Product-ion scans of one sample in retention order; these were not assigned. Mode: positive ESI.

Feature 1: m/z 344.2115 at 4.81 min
111.068 : 4
147.056 : 14
172.039 : 4
185.067 : 5
199.087 : 7
200.163 : 4
206.063 : 6
207.079 : 4
284.198 : 7
285.192 : 17
286.186 : 6
301.227 : 6
325.201 : 4
344.211 : 100

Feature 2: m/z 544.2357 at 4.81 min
199.127 : 7
278.084 : 6
292.094 : 9
320.090 : 14
321.099 : 14
336.121 : 100
337.137 : 7
413.762 : 6
505.292 : 6
541.127 : 8
541.266 : 7
542.122 : 7
542.230 : 7
542.327 : 10

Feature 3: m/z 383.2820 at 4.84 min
171.136 : 100
172.142 : 7
365.254 : 12
366.260 : 3
381.194 : 2

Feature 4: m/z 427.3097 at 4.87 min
133.084 : 2
134.084 : 2
171.137 : 100
172.141 : 14
409.278 : 12
410.279 : 4
411.293 : 2

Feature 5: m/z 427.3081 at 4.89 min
171.137 : 100
172.139 : 10
409.282 : 16
410.283 : 4

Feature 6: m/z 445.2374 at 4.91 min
171.073 : 6
171.121 : 7
205.089 : 6
247.167 : 10
249.980 : 6
255.183 : 5
286.195 : 7
311.151 : 5
319.148 : 13
346.841 : 8
388.236 : 7
429.304 : 10
434.780 : 6
445.240 : 100

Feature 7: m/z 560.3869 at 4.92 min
89.058 : 5
133.086 : 6
171.137 : 100
172.141 : 13
177.111 : 3
541.360 : 25
542.362 : 7
558.386 : 42
560.383 : 3

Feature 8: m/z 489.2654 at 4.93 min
157.088 : 6
159.112 : 8
165.091 : 6
171.134 : 6
215.044 : 7
244.156 : 7
269.118 : 6
310.951 : 9
319.054 : 8
323.232 : 6
432.267 : 7
464.218 : 10
472.020 : 9
489.270 : 100

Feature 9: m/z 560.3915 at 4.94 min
89.059 : 6
133.085 : 7
171.137 : 100
172.141 : 13
177.111 : 3
541.358 : 23
542.359 : 3
558.385 : 40
560.392 : 2

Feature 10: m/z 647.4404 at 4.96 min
89.059 : 6
133.085 : 11
171.137 : 100
172.140 : 9
177.110 : 4
215.161 : 3
629.413 : 9
630.412 : 8
647.440 : 15

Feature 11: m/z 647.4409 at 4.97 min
89.058 : 4
133.085 : 8
171.137 : 100
172.140 : 10
177.110 : 4
215.162 : 3
629.414 : 14
630.406 : 4
647.441 : 19

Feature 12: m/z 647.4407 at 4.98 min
89.058 : 9
133.085 : 3
171.137 : 100
172.141 : 12
177.116 : 3
629.412 : 11
630.419 : 2
647.440 : 16

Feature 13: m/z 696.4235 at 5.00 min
243.113 : 2
299.157 : 2
369.208 : 2
379.034 : 2
395.240 : 2
418.202 : 2
475.311 : 2
541.086 : 2
546.828 : 2
553.298 : 3
692.461 : 2
692.903 : 2
693.450 : 5
696.422 : 100

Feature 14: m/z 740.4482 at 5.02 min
133.087 : 8
255.037 : 4
289.208 : 5
311.207 : 4
431.253 : 5
549.224 : 4
584.678 : 5
663.573 : 5
681.300 : 4
723.104 : 6
736.933 : 6
737.460 : 4
738.440 : 6
740.449 : 100

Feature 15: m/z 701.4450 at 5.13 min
159.119 : 6
199.147 : 5
229.157 : 7
241.159 : 7
325.246 : 8
335.236 : 21
336.250 : 5
353.247 : 36
354.249 : 15
371.258 : 39
389.269 : 100
390.270 : 31
391.274 : 7
406.293 : 12

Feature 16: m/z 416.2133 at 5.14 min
91.051 : 2
119.084 : 100
120.088 : 15
129.053 : 3
133.064 : 2
135.080 : 16
271.204 : 2
273.220 : 3
281.141 : 3

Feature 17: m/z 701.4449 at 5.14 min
89.058 : 12
197.134 : 8
211.148 : 6
223.142 : 7
325.255 : 8
335.234 : 20
353.247 : 35
354.260 : 13
371.254 : 30
372.256 : 6
389.268 : 100
390.272 : 34
391.270 : 7
408.284 : 6

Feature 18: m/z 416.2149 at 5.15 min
107.085 : 4
111.042 : 2
119.084 : 100
120.088 : 11
135.079 : 18
416.214 : 2

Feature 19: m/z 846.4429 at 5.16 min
119.084 : 65
129.057 : 4
133.067 : 4
135.079 : 27
136.080 : 5
281.136 : 10
324.246 : 4
415.211 : 100
416.215 : 23
417.216 : 4
432.238 : 26
433.244 : 9
437.191 : 32
843.368 : 3

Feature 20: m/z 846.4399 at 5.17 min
117.054 : 9
117.075 : 9
119.083 : 97
120.087 : 21
135.078 : 41
215.113 : 9
282.152 : 18
415.209 : 100
416.217 : 9
422.314 : 9
432.235 : 21
437.189 : 25
642.436 : 10
842.512 : 9

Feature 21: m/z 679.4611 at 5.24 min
133.075 : 2
177.115 : 3
199.114 : 1
300.208 : 1
323.763 : 1
336.155 : 1
349.198 : 1
541.251 : 1
612.700 : 2
622.379 : 2
648.070 : 1
676.514 : 3
677.395 : 2
679.460 : 100

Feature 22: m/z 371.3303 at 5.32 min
82.075 : 6
125.095 : 6
127.070 : 5
138.063 : 6
145.067 : 5
202.081 : 5
229.914 : 5
268.260 : 100
269.266 : 14
296.189 : 8
311.148 : 6
327.198 : 7
356.014 : 7
369.228 : 6

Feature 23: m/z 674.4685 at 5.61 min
89.057 : 8
133.087 : 6
134.090 : 2
177.110 : 2
199.168 : 100
200.173 : 13
349.182 : 4
359.234 : 2
657.444 : 6
672.467 : 2
674.469 : 51

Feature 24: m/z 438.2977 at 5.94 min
155.009 : 14
177.162 : 25
266.283 : 71
267.294 : 10
284.292 : 22
285.291 : 8
364.256 : 15
377.227 : 11
378.235 : 8
379.210 : 27
395.256 : 19
396.263 : 11
420.294 : 11
438.302 : 100

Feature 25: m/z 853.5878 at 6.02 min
117.091 : 3
131.085 : 4
169.098 : 3
185.134 : 5
533.329 : 4
733.342 : 5
794.387 : 3
796.419 : 4
846.573 : 3
849.644 : 4
850.552 : 4
850.634 : 4
851.401 : 4
853.591 : 100

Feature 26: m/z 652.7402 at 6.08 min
87.043 : 35
89.057 : 94
102.067 : 30
121.064 : 40
133.083 : 100
177.112 : 77
232.130 : 32
247.207 : 35
291.231 : 30
407.201 : 30
451.226 : 47
650.752 : 57
651.080 : 52
652.735 : 85

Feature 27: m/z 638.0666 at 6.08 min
87.042 : 22
89.059 : 63
127.147 : 20
133.084 : 100
166.090 : 23
177.111 : 44
221.139 : 25
232.132 : 19
243.155 : 22
247.201 : 28
291.232 : 27
451.223 : 19
636.073 : 48
636.404 : 25

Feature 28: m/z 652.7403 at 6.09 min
85.099 : 33
89.058 : 81
133.083 : 63
166.090 : 24
177.111 : 55
221.137 : 23
276.158 : 19
291.232 : 18
333.209 : 19
451.233 : 19
645.400 : 20
650.747 : 65
651.083 : 52
652.735 : 100

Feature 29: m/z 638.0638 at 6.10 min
85.099 : 25
89.058 : 79
121.063 : 25
133.085 : 93
144.075 : 31
166.087 : 23
177.110 : 75
221.136 : 35
247.205 : 32
407.207 : 24
630.731 : 24
636.076 : 57
636.407 : 49
638.061 : 100

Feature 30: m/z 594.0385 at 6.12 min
85.100 : 28
87.042 : 22
89.058 : 100
121.064 : 40
127.146 : 20
133.084 : 89
144.075 : 19
166.091 : 21
177.112 : 64
199.124 : 20
210.114 : 22
221.138 : 29
247.203 : 24
594.030 : 42

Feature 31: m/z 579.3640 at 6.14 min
85.100 : 30
89.058 : 94
121.064 : 26
127.147 : 23
133.084 : 100
144.076 : 30
165.090 : 20
166.090 : 20
177.111 : 66
221.136 : 26
247.205 : 26
291.230 : 31
451.233 : 22
579.360 : 44

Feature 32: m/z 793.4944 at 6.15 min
87.042 : 9
89.058 : 47
121.064 : 13
133.084 : 45
177.111 : 32
221.135 : 10
227.199 : 12
247.204 : 23
291.230 : 22
407.201 : 9
451.231 : 11
789.529 : 10
790.999 : 97
791.499 : 100

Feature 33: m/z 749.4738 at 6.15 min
87.042 : 12
89.058 : 38
131.066 : 9
133.084 : 38
177.110 : 34
221.138 : 18
227.199 : 11
243.150 : 13
247.206 : 15
291.231 : 17
407.201 : 8
451.233 : 8
746.973 : 100
747.475 : 87

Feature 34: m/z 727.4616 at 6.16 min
89.058 : 31
121.064 : 12
133.084 : 50
177.111 : 27
221.138 : 20
227.198 : 21
243.150 : 12
247.203 : 18
291.231 : 16
451.230 : 11
716.448 : 14
724.958 : 100
725.461 : 84
725.961 : 34

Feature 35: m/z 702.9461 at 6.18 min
89.058 : 47
121.063 : 10
133.085 : 46
177.111 : 22
221.137 : 19
227.199 : 100
228.202 : 15
243.152 : 11
247.206 : 16
291.232 : 21
694.435 : 10
700.471 : 32
700.966 : 24
702.947 : 82

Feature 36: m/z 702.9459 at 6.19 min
89.058 : 19
133.085 : 28
165.091 : 5
177.111 : 12
221.138 : 6
227.200 : 100
228.204 : 14
247.204 : 7
291.230 : 8
685.474 : 6
694.429 : 6
700.467 : 17
700.971 : 11
702.947 : 38

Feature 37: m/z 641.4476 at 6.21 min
85.100 : 3
89.058 : 17
121.064 : 3
133.084 : 18
155.100 : 4
177.110 : 12
221.137 : 5
227.199 : 100
228.202 : 15
291.230 : 5
637.905 : 3
639.383 : 61
639.886 : 36
641.447 : 9

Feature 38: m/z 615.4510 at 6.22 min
89.058 : 10
133.084 : 13
165.089 : 3
177.111 : 7
221.137 : 5
227.200 : 100
228.203 : 15
243.151 : 2
247.205 : 3
597.421 : 17
598.422 : 6
606.379 : 3
612.417 : 3
615.452 : 18

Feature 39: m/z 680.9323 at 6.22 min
89.058 : 42
121.062 : 15
133.085 : 46
177.111 : 31
227.199 : 59
247.203 : 25
291.231 : 17
669.940 : 19
672.422 : 16
677.410 : 100
678.422 : 44
678.960 : 23
679.405 : 48
680.932 : 78

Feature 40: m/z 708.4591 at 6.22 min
89.059 : 5
117.089 : 2
124.078 : 3
133.085 : 9
177.112 : 9
243.153 : 2
247.201 : 2
265.164 : 2
507.277 : 4
705.425 : 53
705.925 : 49
706.427 : 24
706.927 : 11
708.459 : 100

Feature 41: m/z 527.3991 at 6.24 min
89.059 : 7
133.084 : 4
177.111 : 4
227.199 : 100
228.203 : 16
509.367 : 14
510.371 : 4
527.398 : 5

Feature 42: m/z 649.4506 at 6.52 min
89.058 : 13
97.063 : 4
133.082 : 6
303.235 : 5
307.182 : 5
442.259 : 4
591.315 : 6
646.390 : 7
646.447 : 6
646.884 : 6
647.059 : 6
647.387 : 5
647.437 : 9
649.454 : 100

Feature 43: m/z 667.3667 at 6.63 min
89.057 : 5
177.110 : 5
271.153 : 4
427.278 : 7
485.322 : 5
487.300 : 13
547.322 : 16
548.324 : 10
607.352 : 22
608.354 : 6
664.410 : 4
664.462 : 4
665.389 : 23
667.367 : 100

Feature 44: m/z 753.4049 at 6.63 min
133.087 : 12
453.301 : 6
513.321 : 9
573.335 : 16
633.361 : 16
634.374 : 9
691.391 : 6
693.389 : 21
694.381 : 8
750.411 : 7
750.442 : 7
751.429 : 28
751.509 : 9
753.403 : 100

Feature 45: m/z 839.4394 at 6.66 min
87.044 : 12
89.058 : 11
133.082 : 7
135.114 : 7
177.114 : 10
537.353 : 15
539.335 : 9
599.333 : 10
659.385 : 19
719.399 : 15
777.426 : 9
836.447 : 16
837.452 : 45
839.446 : 100

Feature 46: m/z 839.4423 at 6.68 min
539.339 : 9
599.354 : 9
659.374 : 20
660.381 : 6
717.413 : 12
719.398 : 25
777.442 : 9
779.430 : 21
780.418 : 11
835.454 : 10
835.507 : 9
836.452 : 15
837.460 : 30
839.448 : 100

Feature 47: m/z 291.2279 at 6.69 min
107.969 : 7
111.113 : 6
121.101 : 8
166.099 : 10
209.155 : 4
291.227 : 100

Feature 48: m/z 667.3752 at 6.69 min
102.066 : 3
133.085 : 4
287.190 : 3
427.280 : 7
428.286 : 4
487.296 : 8
547.326 : 16
548.333 : 4
605.370 : 6
607.345 : 24
608.348 : 9
664.454 : 5
665.389 : 23
667.369 : 100

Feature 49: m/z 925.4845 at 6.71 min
177.131 : 8
193.102 : 9
625.382 : 9
683.410 : 10
685.396 : 16
805.465 : 9
863.473 : 9
865.446 : 13
866.450 : 10
921.473 : 9
922.022 : 15
922.505 : 8
923.501 : 32
925.475 : 100

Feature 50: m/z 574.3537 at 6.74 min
133.083 : 12
133.097 : 12
202.051 : 22
214.082 : 13
226.079 : 15
244.093 : 23
257.212 : 14
258.050 : 15
276.062 : 100
331.263 : 12
439.301 : 20
497.342 : 13
499.326 : 22
574.356 : 29

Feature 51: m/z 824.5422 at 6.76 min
121.097 : 5
166.086 : 5
169.104 : 7
171.112 : 7
199.166 : 5
256.225 : 5
409.325 : 5
595.331 : 7
645.377 : 5
705.436 : 5
763.388 : 5
763.434 : 4
820.488 : 5
824.547 : 100

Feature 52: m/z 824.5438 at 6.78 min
117.067 : 5
133.086 : 4
255.227 : 3
573.641 : 3
583.364 : 4
763.427 : 4
820.510 : 4
820.559 : 6
821.456 : 4
821.515 : 6
822.026 : 3
822.422 : 4
822.524 : 4
824.543 : 100

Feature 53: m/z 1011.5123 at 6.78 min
651.388 : 8
711.412 : 14
769.445 : 9
770.463 : 8
772.434 : 10
831.470 : 11
949.516 : 13
951.488 : 16
951.523 : 13
952.509 : 10
1007.519 : 12
1007.577 : 12
1009.526 : 47
1011.520 : 100

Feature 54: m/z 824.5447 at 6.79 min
255.231 : 2
257.230 : 3
527.371 : 3
643.387 : 3
647.376 : 2
820.522 : 3
820.999 : 3
821.528 : 4
821.596 : 3
822.015 : 4
822.530 : 5
823.002 : 2
823.040 : 3
824.544 : 100

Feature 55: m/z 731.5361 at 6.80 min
89.060 : 5
133.085 : 7
161.132 : 3
255.231 : 100
256.233 : 19
311.272 : 5
551.318 : 3
611.376 : 3
672.409 : 4
713.508 : 9
714.507 : 4
728.452 : 3
728.510 : 3
731.533 : 23

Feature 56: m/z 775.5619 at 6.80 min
89.059 : 6
133.084 : 12
156.096 : 2
177.110 : 5
203.128 : 2
231.173 : 2
255.231 : 100
256.235 : 19
257.195 : 2
339.275 : 2
660.074 : 2
757.542 : 4
772.215 : 2
775.566 : 21

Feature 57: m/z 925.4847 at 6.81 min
505.330 : 6
506.330 : 6
565.353 : 6
625.373 : 11
685.391 : 13
686.390 : 6
805.424 : 6
863.467 : 5
865.457 : 18
866.464 : 5
921.575 : 10
922.477 : 6
923.500 : 41
925.478 : 100

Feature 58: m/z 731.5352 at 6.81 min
89.057 : 8
131.069 : 2
133.084 : 5
159.113 : 4
177.112 : 5
255.230 : 100
256.234 : 22
369.315 : 2
491.333 : 3
671.411 : 4
713.506 : 10
714.508 : 6
715.514 : 2
731.532 : 26

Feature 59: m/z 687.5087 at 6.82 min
89.058 : 6
133.084 : 3
177.110 : 3
255.231 : 100
256.235 : 16
257.242 : 3
463.254 : 3
669.476 : 9
670.475 : 3
687.506 : 21

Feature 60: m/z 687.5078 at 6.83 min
89.058 : 3
133.084 : 6
177.114 : 3
221.137 : 2
255.231 : 100
256.234 : 20
463.248 : 2
669.479 : 9
670.481 : 3
687.507 : 16

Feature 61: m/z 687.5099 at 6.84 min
87.043 : 2
89.057 : 8
133.087 : 3
177.108 : 3
255.231 : 100
256.234 : 12
257.236 : 3
669.475 : 6
670.484 : 6
687.509 : 15

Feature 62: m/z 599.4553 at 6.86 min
89.059 : 4
133.084 : 4
177.111 : 3
255.231 : 100
256.234 : 16
257.237 : 3
581.426 : 14
582.433 : 4
599.456 : 13

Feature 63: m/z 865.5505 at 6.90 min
135.116 : 3
171.137 : 25
172.142 : 10
568.320 : 4
623.407 : 3
805.469 : 3
807.455 : 3
809.427 : 3
861.592 : 6
862.598 : 4
863.075 : 3
863.462 : 7
863.515 : 4
865.553 : 100

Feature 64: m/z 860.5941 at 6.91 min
89.057 : 3
133.084 : 4
143.085 : 5
169.122 : 5
171.137 : 100
172.138 : 8
221.133 : 4
593.046 : 4
721.443 : 5
745.440 : 5
803.434 : 4
804.440 : 5
856.479 : 4
860.596 : 32

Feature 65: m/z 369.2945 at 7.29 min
89.058 : 9
111.109 : 5
171.107 : 6
253.915 : 6
307.273 : 6
309.189 : 6
310.313 : 9
357.668 : 10
367.265 : 6
369.295 : 100

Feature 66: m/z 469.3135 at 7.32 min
79.054 : 8
103.037 : 7
144.074 : 7
149.128 : 5
151.147 : 6
169.104 : 10
171.146 : 7
188.101 : 6
267.144 : 14
283.193 : 6
410.358 : 8
447.328 : 9
466.375 : 8
469.312 : 100

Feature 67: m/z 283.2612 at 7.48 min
85.026 : 7
86.029 : 9
86.060 : 6
95.084 : 7
113.131 : 6
133.083 : 12
151.100 : 8
170.161 : 7
207.221 : 10
247.249 : 9
259.892 : 6
269.933 : 8
281.258 : 12
283.260 : 100

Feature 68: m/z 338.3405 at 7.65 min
86.058 : 9
97.053 : 8
97.102 : 10
109.101 : 8
122.100 : 7
150.134 : 10
154.130 : 8
179.064 : 7
205.193 : 10
234.152 : 9
240.223 : 10
303.303 : 9
321.312 : 21
338.344 : 100

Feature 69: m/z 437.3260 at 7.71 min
85.099 : 4
98.982 : 100
99.085 : 6
201.124 : 4
215.164 : 5
267.174 : 9
275.164 : 4
347.219 : 4
351.310 : 6
379.304 : 5
391.294 : 4
431.806 : 5
435.352 : 11
437.326 : 73

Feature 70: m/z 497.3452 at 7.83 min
123.118 : 6
171.131 : 6
177.113 : 6
189.109 : 7
228.204 : 13
267.278 : 10
289.116 : 7
311.296 : 26
381.387 : 8
477.388 : 7
494.302 : 6
494.569 : 6
495.575 : 6
497.341 : 100

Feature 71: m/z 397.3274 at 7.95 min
193.148 : 8
250.186 : 5
271.148 : 5
305.192 : 8
345.774 : 4
354.353 : 12
379.265 : 6
382.327 : 6
397.332 : 100

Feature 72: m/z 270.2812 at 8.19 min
83.085 : 8
90.055 : 7
97.062 : 7
112.122 : 7
157.099 : 6
193.161 : 7
195.112 : 6
201.007 : 10
213.872 : 5
252.148 : 6
253.201 : 6
270.278 : 100

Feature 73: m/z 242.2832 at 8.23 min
85.100 : 11
155.057 : 5
197.935 : 2
219.955 : 2
242.281 : 100

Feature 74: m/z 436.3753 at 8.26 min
84.076 : 3
98.983 : 100
116.995 : 11
152.072 : 3
170.082 : 8
189.154 : 3
216.981 : 3
229.001 : 3
267.098 : 3
267.172 : 3
268.103 : 4
282.255 : 2
300.063 : 2
418.373 : 3

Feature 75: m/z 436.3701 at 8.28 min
86.969 : 4
95.088 : 4
98.982 : 100
116.995 : 9
122.062 : 4
152.068 : 6
170.078 : 7
195.132 : 3
196.987 : 3
198.989 : 4
244.214 : 4
263.142 : 3
380.166 : 4
399.315 : 3

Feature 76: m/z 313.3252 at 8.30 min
95.084 : 24
111.022 : 17
129.066 : 35
145.100 : 18
186.186 : 25
308.898 : 31
313.329 : 100

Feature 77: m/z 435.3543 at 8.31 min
79.055 : 4
98.983 : 100
99.115 : 3
116.994 : 10
145.095 : 3
151.078 : 6
158.130 : 3
170.085 : 3
241.218 : 3
267.073 : 3
267.165 : 6
285.186 : 4
420.269 : 3
433.289 : 10

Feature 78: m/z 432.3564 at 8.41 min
98.983 : 100
109.101 : 6
116.993 : 10
137.057 : 6
138.095 : 7
151.073 : 9
191.104 : 15
194.990 : 6
197.013 : 5
203.102 : 6
255.125 : 5
267.168 : 7
325.306 : 5
432.360 : 14

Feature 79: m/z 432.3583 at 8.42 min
97.103 : 8
98.983 : 100
121.062 : 6
164.084 : 15
166.100 : 8
191.106 : 16
192.109 : 6
197.969 : 6
210.988 : 5
267.181 : 11
385.280 : 6
415.217 : 9
430.290 : 6
432.359 : 29

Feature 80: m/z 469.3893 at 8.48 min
135.914 : 7
139.113 : 7
165.066 : 5
177.114 : 8
251.228 : 7
283.254 : 15
342.982 : 6
463.153 : 7
465.977 : 6
466.364 : 6
466.532 : 22
467.266 : 5
467.540 : 17
469.383 : 100

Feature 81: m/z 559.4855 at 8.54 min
80.057 : 49
81.068 : 56
87.041 : 100
117.085 : 60
123.114 : 63
124.094 : 58
147.117 : 73
173.149 : 69
177.166 : 56
233.176 : 74
279.235 : 58
403.333 : 53
539.461 : 59
557.463 : 92

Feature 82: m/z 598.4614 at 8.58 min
87.041 : 65
99.078 : 55
101.097 : 67
115.110 : 90
117.089 : 100
173.153 : 79
174.158 : 84
185.128 : 55
231.154 : 53
243.176 : 46
279.232 : 69
281.250 : 92
291.215 : 70
445.318 : 57

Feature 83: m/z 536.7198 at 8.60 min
81.032 : 16
87.048 : 9
117.088 : 39
175.130 : 27
198.924 : 10
215.143 : 25
223.068 : 14
281.294 : 14
282.277 : 100
285.007 : 9
299.303 : 17
299.728 : 9
511.274 : 9
534.460 : 10

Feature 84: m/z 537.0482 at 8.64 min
79.064 : 14
81.030 : 16
87.040 : 19
108.086 : 22
117.090 : 100
166.128 : 16
175.132 : 19
186.123 : 17
187.128 : 14
215.143 : 15
233.173 : 22
244.161 : 14
282.273 : 84
285.000 : 14

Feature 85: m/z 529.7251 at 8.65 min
81.068 : 8
99.080 : 9
101.095 : 6
108.086 : 11
115.073 : 24
117.089 : 100
146.111 : 17
175.130 : 42
233.171 : 25
246.224 : 6
291.212 : 7
349.263 : 7
483.350 : 8
527.428 : 9

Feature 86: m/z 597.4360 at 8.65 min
87.043 : 8
99.077 : 7
115.109 : 8
117.053 : 10
117.087 : 12
151.153 : 7
173.152 : 19
185.135 : 11
186.124 : 7
214.156 : 6
231.194 : 7
233.176 : 20
299.256 : 7
597.434 : 100

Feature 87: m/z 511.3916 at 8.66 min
98.981 : 4
116.030 : 3
257.266 : 6
283.262 : 8
284.296 : 5
342.215 : 4
487.094 : 4
508.292 : 5
508.487 : 6
508.546 : 100
509.421 : 7
509.463 : 6
509.548 : 38
511.399 : 14

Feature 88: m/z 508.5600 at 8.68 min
195.168 : 35
254.245 : 37
256.264 : 100
270.193 : 54
282.280 : 48
284.299 : 86
310.104 : 43
312.289 : 65
328.265 : 38
353.389 : 52
451.414 : 40
492.403 : 44
505.280 : 35
505.348 : 41

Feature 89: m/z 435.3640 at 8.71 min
98.983 : 100
111.116 : 3
116.992 : 7
194.995 : 2
197.014 : 3
213.007 : 6
229.000 : 3
267.171 : 4
433.304 : 3

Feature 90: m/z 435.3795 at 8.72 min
85.102 : 3
98.983 : 100
116.994 : 11
213.009 : 3
267.174 : 3
433.300 : 3
435.383 : 47

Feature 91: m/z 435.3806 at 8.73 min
98.983 : 100
116.992 : 5
265.184 : 2
267.174 : 4
433.298 : 6
435.383 : 59

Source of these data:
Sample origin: Homo sapiens
Acquired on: maXis impact HD
Study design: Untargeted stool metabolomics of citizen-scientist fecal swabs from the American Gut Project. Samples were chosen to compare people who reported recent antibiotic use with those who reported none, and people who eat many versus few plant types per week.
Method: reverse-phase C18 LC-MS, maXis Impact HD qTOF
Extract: 90% ethanol-water
Material: stool (fecal swab)
Data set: American Gut Phase 1 - Metabolomics
Repository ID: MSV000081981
